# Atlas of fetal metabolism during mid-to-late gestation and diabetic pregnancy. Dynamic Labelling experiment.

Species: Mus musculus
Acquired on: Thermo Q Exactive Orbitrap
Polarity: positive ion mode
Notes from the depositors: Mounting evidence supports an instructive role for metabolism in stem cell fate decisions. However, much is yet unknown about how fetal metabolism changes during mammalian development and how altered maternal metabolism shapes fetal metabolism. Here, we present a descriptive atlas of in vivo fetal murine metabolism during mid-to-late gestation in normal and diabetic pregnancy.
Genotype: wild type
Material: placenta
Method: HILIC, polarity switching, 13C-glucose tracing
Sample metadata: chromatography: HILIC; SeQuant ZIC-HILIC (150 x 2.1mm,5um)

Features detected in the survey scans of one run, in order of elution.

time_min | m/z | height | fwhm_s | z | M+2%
8.86 | 112.1162 | 2.3e4 | 187 | - | -
8.86 | 74.0970 | 1.8e4 | 68 | - | -
8.86 | 261.1205 | 1.8e4 | 19 | - | -
8.86 | 439.2099 | 9.3e3 | 23 | - | -
8.86 | 433.3301 | 6.3e3 | 75 | - | -
8.86 | 80.0500 | 6.1e3 | 48 | - | -
8.86 | 124.0870 | 5.1e3 | 26 | - | -
8.91 | 232.1400 | 1.1e5 | 16 | - | -
8.91 | 204.1340 | 7.9e4 | 16 | - | -
8.91 | 730.2358 | 6.7e4 | 19 | 1 | -
8.91 | 90.0917 | 6.0e4 | 937 | - | -
8.91 | 730.0461 | 3.4e4 | 13 | - | -
8.91 | 787.2123 | 2.7e4 | 13 | - | -
8.91 | 142.0204 | 2.5e4 | 13 | - | -
8.91 | 212.1113 | 1.9e4 | 42 | - | -
8.91 | 295.1495 | 1.5e4 | 19 | - | -
8.91 | 231.0264 | 1.5e4 | 13 | - | -
8.91 | 520.2517 | 1.4e4 | 13 | - | -
8.91 | 271.1428 | 1.3e4 | 19 | - | -
8.91 | 325.0913 | 1.3e4 | 16 | - | -
8.91 | 738.2426 | 1.3e4 | 13 | - | -
8.91 | 142.0191 | 1.2e4 | 13 | - | -
8.91 | 146.1650 | 1.1e4 | 13 | - | -
8.91 | 212.1173 | 9.6e3 | 13 | - | -
8.91 | 85.0289 | 9.1e3 | 16 | - | -
8.91 | 139.0752 | 7.9e3 | 29 | - | -
8.97 | 565.0823 | 1.1e5 | 13 | - | -
8.97 | 343.0113 | 1.1e5 | 16 | - | -
8.97 | 120.9662 | 1.1e5 | 29 | - | -
8.97 | 446.0453 | 9.9e4 | 16 | - | -
8.97 | 212.1054 | 9.7e4 | 32 | - | -
8.97 | 137.0457 | 9.3e4 | 16 | - | -
8.97 | 466.0196 | 8.7e4 | 16 | - | -
8.97 | 646.1938 | 7.4e4 | 19 | 1 | -
8.97 | 522.2016 | 7.0e4 | 29 | 1 | -
8.97 | 706.1008 | 6.3e4 | 13 | - | -
8.97 | 219.1337 | 5.1e4 | 13 | - | -
8.97 | 587.0643 | 5.1e4 | 13 | - | -
8.97 | 423.1815 | 4.9e4 | 39 | - | -
8.97 | 349.0536 | 4.6e4 | 13 | - | -
8.97 | 325.1120 | 4.5e4 | 29 | - | -
8.97 | 589.0262 | 4.1e4 | 13 | - | -
8.97 | 490.0724 | 3.5e4 | 13 | - | -
8.97 | 364.9932 | 3.2e4 | 16 | - | -
8.97 | 179.9820 | 2.9e4 | 19 | - | -
8.97 | 488.0016 | 2.7e4 | 26 | - | -
8.97 | 375.0951 | 2.6e4 | 19 | - | -
8.97 | 205.0349 | 2.6e4 | 22 | - | -
8.97 | 221.0765 | 2.5e4 | 16 | - | -
8.97 | 397.1475 | 2.0e4 | 13 | - | -
8.97 | 487.1642 | 1.8e4 | 26 | - | -
8.97 | 469.1049 | 1.8e4 | 13 | - | -
8.97 | 431.0907 | 1.8e4 | 13 | - | -
8.97 | 543.1307 | 1.7e4 | 22 | - | -
8.97 | 468.0282 | 1.7e4 | 13 | - | -
8.97 | 161.9924 | 1.7e4 | 19 | - | -
8.97 | 668.1750 | 1.6e4 | 19 | - | -
8.97 | 369.0070 | 1.3e4 | 35 | - | -
8.97 | 708.2526 | 1.2e4 | 39 | - | -
8.97 | 611.0096 | 1.1e4 | 16 | - | -
8.97 | 112.0759 | 1.0e4 | 132 | - | -
8.97 | 446.9851 | 9.8e3 | 13 | - | -
8.97 | 161.1283 | 8.1e3 | 13 | - | -
8.97 | 263.1062 | 7.2e3 | 22 | - | -
8.97 | 138.0661 | 6.3e3 | 39 | - | -
8.97 | 394.0267 | 5.4e3 | 13 | - | -
9.02 | 147.1126 | 1.1e5 | 13 | - | -
9.02 | 95.0607 | 1.1e5 | 49 | - | -
9.02 | 220.0032 | 1.0e5 | 19 | - | -
9.02 | 217.0813 | 1.0e5 | 13 | - | -
9.02 | 327.0083 | 4.2e4 | 22 | - | -
9.02 | 130.0862 | 3.3e4 | 22 | - | -
9.02 | 262.1502 | 3.2e4 | 10 | - | -
9.02 | 559.1564 | 1.8e4 | 45 | - | -
9.02 | 213.1231 | 1.5e4 | 55 | - | -
9.02 | 259.1282 | 1.1e4 | 13 | - | -
9.02 | 131.1623 | 8.0e3 | 16 | - | -
9.02 | 196.0805 | 7.8e3 | 48 | - | -
9.07 | 335.0728 | 7.9e4 | 16 | - | -
9.07 | 185.9900 | 5.8e4 | 35 | - | -
9.07 | 422.9775 | 3.8e4 | 13 | - | -
9.07 | 97.0287 | 3.7e4 | 19 | - | -
9.07 | 223.0741 | 3.7e4 | 13 | - | -
9.07 | 180.0876 | 2.8e4 | 19 | - | -
9.07 | 248.0873 | 1.8e4 | 22 | - | -
9.07 | 282.0999 | 1.1e4 | 16 | - | -
9.07 | 201.9641 | 9.6e3 | 32 | - | -
9.12 | 260.1961 | 4.3e4 | 16 | - | -
9.12 | 299.9693 | 2.9e4 | 19 | - | -
9.12 | 444.9591 | 2.7e4 | 13 | - | -
9.12 | 321.9510 | 2.1e4 | 23 | - | -
9.12 | 283.9664 | 1.5e4 | 16 | - | -
9.12 | 423.8988 | 1.2e4 | 23 | - | -
9.12 | 351.1862 | 1.1e4 | 13 | - | -
9.12 | 305.9483 | 7.2e3 | 23 | - | -
9.18 | 152.0704 | 4.9e4 | 13 | - | -
9.18 | 293.0971 | 4.3e4 | 26 | - | -
9.18 | 401.9171 | 3.8e4 | 16 | - | -
9.18 | 110.0600 | 3.5e4 | 16 | - | -
9.18 | 112.1081 | 2.3e4 | 45 | - | -
